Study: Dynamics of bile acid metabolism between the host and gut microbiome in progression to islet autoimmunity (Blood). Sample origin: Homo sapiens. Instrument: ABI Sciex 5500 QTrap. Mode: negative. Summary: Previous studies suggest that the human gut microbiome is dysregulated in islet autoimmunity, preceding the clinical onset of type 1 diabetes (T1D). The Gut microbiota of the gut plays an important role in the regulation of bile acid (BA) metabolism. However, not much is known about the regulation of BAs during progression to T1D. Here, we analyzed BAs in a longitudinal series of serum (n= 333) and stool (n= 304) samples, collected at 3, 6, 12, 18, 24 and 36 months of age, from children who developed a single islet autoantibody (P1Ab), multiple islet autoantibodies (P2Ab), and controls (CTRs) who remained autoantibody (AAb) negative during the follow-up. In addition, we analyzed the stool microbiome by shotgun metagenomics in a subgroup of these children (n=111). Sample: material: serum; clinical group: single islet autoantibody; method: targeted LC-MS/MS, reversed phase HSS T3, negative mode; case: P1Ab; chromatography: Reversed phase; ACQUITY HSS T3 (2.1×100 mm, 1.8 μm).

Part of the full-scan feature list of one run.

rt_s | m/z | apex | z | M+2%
208 | 74.002 | 7.0e1 | - | -
212 | 106.903 | 8.1e1 | - | -
217 | 74.002 | 4.2e1 | - | -
228 | 106.903 | 2.0e2 | - | -
228 | 106.900 | 1.8e2 | - | -
228 | 106.902 | 1.5e2 | - | -
229 | 106.904 | 2.3e2 | - | -
234 | 74.002 | 5.6e1 | - | -
239 | 106.903 | 1.5e2 | - | -
243 | 74.002 | 4.4e2 | - | -
246 | 106.902 | 1.5e2 | - | -
247 | 106.905 | 3.1e2 | - | -
247 | 106.904 | 2.2e2 | - | -
247 | 106.903 | 1.5e2 | - | -
247 | 106.900 | 1.3e2 | - | -
259 | 106.905 | 1.9e2 | - | -
262 | 106.906 | 1.0e2 | - | -
266 | 80.002 | 1.5e2 | - | -
266 | 106.900 | 1.2e2 | - | -
267 | 106.902 | 5.6e1 | - | -
269 | 74.003 | 7.4e3 | - | -
278 | 74.003 | 2.3e2 | - | -
288 | 106.906 | 1.0e2 | - | -
288 | 106.905 | 7.7e1 | - | -
295 | 106.901 | 7.6e1 | - | -
304 | 74.005 | 7.9e3 | - | -
304 | 74.003 | 7.9e3 | - | -
304 | 74.004 | 7.8e3 | - | -
305 | 80.002 | 8.9e1 | - | -
305 | 106.906 | 5.2e1 | - | -
309 | 80.002 | 1.0e2 | - | -
314 | 74.006 | 2.4e3 | - | -
314 | 106.901 | 6.3e1 | - | -
315 | 74.004 | 2.4e3 | - | -
315 | 74.005 | 2.3e3 | - | -
321 | 74.007 | 1.6e2 | - | -
322 | 74.008 | 1.8e2 | - | -
330 | 106.900 | 1.7e2 | - | -
331 | 106.907 | 6.6e2 | - | -
331 | 106.901 | 4.2e2 | - | -
335 | 80.002 | 1.8e2 | - | -
336 | 74.008 | 6.4e2 | - | -
337 | 74.007 | 7.2e2 | - | -
337 | 74.005 | 7.1e2 | - | -
337 | 74.009 | 6.0e2 | - | -
337 | 74.006 | 5.1e2 | - | -
337 | 74.004 | 4.5e2 | - | -
340 | 106.900 | 9.8e1 | - | -
341 | 80.003 | 1.8e2 | - | -
345 | 74.009 | 1.5e3 | - | -
345 | 74.007 | 1.3e3 | - | -
345 | 74.008 | 1.2e3 | - | -
346 | 74.006 | 1.3e3 | - | -
346 | 74.005 | 1.3e3 | - | -
350 | 80.003 | 1.8e2 | - | -
354 | 74.008 | 3.5e3 | - | -
354 | 74.006 | 3.5e3 | - | -
354 | 74.009 | 3.2e3 | - | -
354 | 74.007 | 3.0e3 | - | -
354 | 74.005 | 3.0e3 | - | -
365 | 80.004 | 1.3e4 | - | -
365 | 106.900 | 8.8e3 | - | -
370 | 331.200 | 2.0e1 | - | -
380 | 74.008 | 2.1e2 | - | -
393 | 74.011 | 5.4e2 | - | -
393 | 74.010 | 5.6e2 | - | -
403 | 80.004 | 1.1e2 | - | -
405 | 74.011 | 1.2e3 | - | -
405 | 74.010 | 1.1e3 | - | -
413 | 331.200 | 4.9e1 | - | -
420 | 331.200 | 6.8e1 | - | -
427 | 74.012 | 6.9e2 | - | -
427 | 74.011 | 5.7e2 | - | -
446 | 74.012 | 1.0e4 | - | -
454 | 80.005 | 1.2e2 | - | -
458 | 80.005 | 7.7e1 | - | -
460 | 74.002 | 3.8e1 | - | -
465 | 80.005 | 6.7e1 | - | -
471 | 74.003 | 2.8e2 | - | -
476 | 74.003 | 4.3e2 | - | -
479 | 74.003 | 1.0e5 | - | -
483 | 74.003 | 1.0e6 | - | -
491 | 123.100 | 8.9e1 | - | -
498 | 387.201 | 7.8e2 | - | -
498 | 80.005 | 1.9e2 | - | -
498 | 387.200 | 1.5e2 | - | -
509 | 123.100 | 1.2e2 | - | -
512 | 371.200 | 8.6e2 | - | -
512 | 387.201 | 3.5e2 | - | -
529 | 371.200 | 4.7e2 | - | -
530 | 123.100 | 5.7e4 | - | -
535 | 74.004 | 7.6e2 | - | -
552 | 74.005 | 1.1e3 | - | -
553 | 74.004 | 8.1e2 | - | -
561 | 375.300 | 1.6e2 | - | -
563 | 375.301 | 1.4e2 | - | -
572 | 124.002 | 1.0e2 | - | -
575 | 389.200 | 1.8e2 | - | -
576 | 375.301 | 8.1e1 | - | -
578 | 74.005 | 2.7e2 | - | -
